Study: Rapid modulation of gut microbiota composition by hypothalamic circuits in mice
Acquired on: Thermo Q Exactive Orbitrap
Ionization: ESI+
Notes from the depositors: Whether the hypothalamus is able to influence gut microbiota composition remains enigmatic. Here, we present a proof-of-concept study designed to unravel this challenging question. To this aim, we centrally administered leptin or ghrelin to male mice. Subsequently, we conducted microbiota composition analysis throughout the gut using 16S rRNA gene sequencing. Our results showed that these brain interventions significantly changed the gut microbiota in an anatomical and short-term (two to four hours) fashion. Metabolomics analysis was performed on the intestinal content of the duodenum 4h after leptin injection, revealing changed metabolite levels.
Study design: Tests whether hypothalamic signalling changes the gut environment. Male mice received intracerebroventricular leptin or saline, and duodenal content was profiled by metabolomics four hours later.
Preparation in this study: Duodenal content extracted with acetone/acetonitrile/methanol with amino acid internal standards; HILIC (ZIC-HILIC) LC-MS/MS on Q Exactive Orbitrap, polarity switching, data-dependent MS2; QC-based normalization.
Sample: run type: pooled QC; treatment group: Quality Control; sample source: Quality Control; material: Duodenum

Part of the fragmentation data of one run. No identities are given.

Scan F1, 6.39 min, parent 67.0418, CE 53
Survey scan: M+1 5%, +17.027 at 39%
61.039 100

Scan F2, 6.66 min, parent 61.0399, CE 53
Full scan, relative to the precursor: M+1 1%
61.040 100
55.710 4
50.311 4

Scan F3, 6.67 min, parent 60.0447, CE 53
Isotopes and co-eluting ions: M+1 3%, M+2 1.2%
60.081 100
60.045 51

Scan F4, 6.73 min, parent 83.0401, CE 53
59.555 100

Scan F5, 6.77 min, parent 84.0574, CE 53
56.050 100
53.003 71
51.930 39

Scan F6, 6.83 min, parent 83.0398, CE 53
73.270 100
77.602 97
72.499 94
56.464 86

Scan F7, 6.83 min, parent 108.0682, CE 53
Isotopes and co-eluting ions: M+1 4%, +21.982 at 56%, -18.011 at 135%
92.005 100
63.000 67
92.000 59

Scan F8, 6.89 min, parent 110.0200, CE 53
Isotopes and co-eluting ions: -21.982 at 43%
82.868 100
94.960 94
64.997 88

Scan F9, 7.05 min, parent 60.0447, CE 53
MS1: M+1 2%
60.081 100
60.045 38

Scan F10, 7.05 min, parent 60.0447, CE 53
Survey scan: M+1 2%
53.866 100

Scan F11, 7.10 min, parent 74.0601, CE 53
74.060 100
57.070 47

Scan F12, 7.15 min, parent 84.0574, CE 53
53.003 100
56.050 75

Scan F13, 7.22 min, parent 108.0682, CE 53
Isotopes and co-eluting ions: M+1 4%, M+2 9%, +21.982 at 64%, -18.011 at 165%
63.000 100
92.005 91
92.000 78

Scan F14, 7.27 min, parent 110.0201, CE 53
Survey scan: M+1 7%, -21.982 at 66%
92.004 100
69.045 59
92.950 34
82.066 34
50.070 25

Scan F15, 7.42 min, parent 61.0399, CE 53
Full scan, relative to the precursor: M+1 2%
61.040 100
61.084 11

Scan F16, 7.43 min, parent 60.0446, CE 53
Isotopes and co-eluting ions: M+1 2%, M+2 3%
60.081 100
60.045 31

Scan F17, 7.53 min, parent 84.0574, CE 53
56.050 100
53.003 37

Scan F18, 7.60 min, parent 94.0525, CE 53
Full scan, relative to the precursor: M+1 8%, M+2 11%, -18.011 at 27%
60.082 100
94.053 98
53.026 97
52.019 82

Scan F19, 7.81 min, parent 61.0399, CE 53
61.040 100
61.084 23

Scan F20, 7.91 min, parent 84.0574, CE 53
56.050 100
53.002 70

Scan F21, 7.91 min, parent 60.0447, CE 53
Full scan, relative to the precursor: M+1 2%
60.081 100
60.045 25

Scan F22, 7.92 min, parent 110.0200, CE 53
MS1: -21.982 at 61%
69.045 100
92.003 52
89.064 33

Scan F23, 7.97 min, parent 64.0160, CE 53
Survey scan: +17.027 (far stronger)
64.018 100
51.746 42

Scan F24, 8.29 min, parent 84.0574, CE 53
53.003 100
81.959 82

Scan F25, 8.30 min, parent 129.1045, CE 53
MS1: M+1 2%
129.105 100
111.081 57
101.069 24
98.078 15
111.065 10
100.093 8
57.052 6
83.059 3
55.037 3

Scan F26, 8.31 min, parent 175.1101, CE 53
128.101 100
110.078 43
129.105 10
100.066 9
111.081 7
97.075 7
99.090 4
101.069 4

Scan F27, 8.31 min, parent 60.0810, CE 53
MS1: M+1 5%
60.081 100
60.045 1

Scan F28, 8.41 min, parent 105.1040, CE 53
61.084 100
60.081 70
59.069 26
58.065 18

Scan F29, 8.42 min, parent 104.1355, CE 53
60.081 100
58.065 26
59.073 5

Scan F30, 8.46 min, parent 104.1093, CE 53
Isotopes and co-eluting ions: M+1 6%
104.107 100
60.081 31
58.065 9
59.073 2

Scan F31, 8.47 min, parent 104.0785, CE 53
60.081 100
58.065 26
59.073 5

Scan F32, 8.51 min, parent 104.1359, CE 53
60.081 100
58.065 25
59.073 5

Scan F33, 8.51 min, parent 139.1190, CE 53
92.110 100

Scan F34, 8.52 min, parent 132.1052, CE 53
86.097 100

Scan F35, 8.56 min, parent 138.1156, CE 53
91.107 100
92.110 22
91.113 19

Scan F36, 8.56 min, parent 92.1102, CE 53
92.110 100
56.013 23
52.019 7
62.902 6
65.928 6

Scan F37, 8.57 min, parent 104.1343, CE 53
60.081 100
58.065 27
59.073 6

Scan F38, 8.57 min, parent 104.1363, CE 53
60.081 100
58.065 27
59.073 5

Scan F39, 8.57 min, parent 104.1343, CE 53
60.081 100
58.065 25
59.073 5

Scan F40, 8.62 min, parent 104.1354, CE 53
60.081 100
58.066 26
59.073 6

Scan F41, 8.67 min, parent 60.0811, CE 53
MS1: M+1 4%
60.081 100
60.045 10

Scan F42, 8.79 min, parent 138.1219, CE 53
91.107 100
92.110 21
73.083 18
91.113 18
74.087 7

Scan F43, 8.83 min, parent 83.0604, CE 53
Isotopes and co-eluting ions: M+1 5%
50.629 100

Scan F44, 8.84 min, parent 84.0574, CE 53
56.050 100
79.745 45
55.850 44
67.149 42
56.181 39

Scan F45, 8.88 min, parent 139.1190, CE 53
92.110 100
74.087 19

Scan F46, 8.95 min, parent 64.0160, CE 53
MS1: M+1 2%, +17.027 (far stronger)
64.019 100
50.447 36

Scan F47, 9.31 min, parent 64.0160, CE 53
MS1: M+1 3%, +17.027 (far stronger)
64.018 100
61.326 38
61.336 37

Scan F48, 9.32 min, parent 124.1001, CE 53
77.091 100

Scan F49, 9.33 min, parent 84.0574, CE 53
56.050 100

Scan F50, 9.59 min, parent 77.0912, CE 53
59.068 100
77.091 57
61.065 35
60.057 9

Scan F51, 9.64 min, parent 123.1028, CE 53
76.088 100
77.091 31
58.065 30
76.094 23
59.068 16
80.050 11

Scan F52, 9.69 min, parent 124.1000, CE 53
77.091 100
59.068 32
61.065 5

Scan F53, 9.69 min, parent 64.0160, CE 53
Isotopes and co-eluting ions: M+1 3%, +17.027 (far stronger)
64.018 100
56.906 35
58.269 31

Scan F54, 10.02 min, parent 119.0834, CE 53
59.069 100
58.066 72
60.077 48
59.073 29

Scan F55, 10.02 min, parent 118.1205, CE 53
58.066 100
59.073 45

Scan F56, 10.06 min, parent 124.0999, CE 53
77.091 100
59.068 31
61.065 6

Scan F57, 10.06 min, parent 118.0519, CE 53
58.066 100
59.073 47

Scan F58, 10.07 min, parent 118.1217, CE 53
58.065 100
59.073 42

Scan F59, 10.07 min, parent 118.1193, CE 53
58.066 100
59.073 43

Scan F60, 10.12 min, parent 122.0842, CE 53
75.076 100
122.085 19
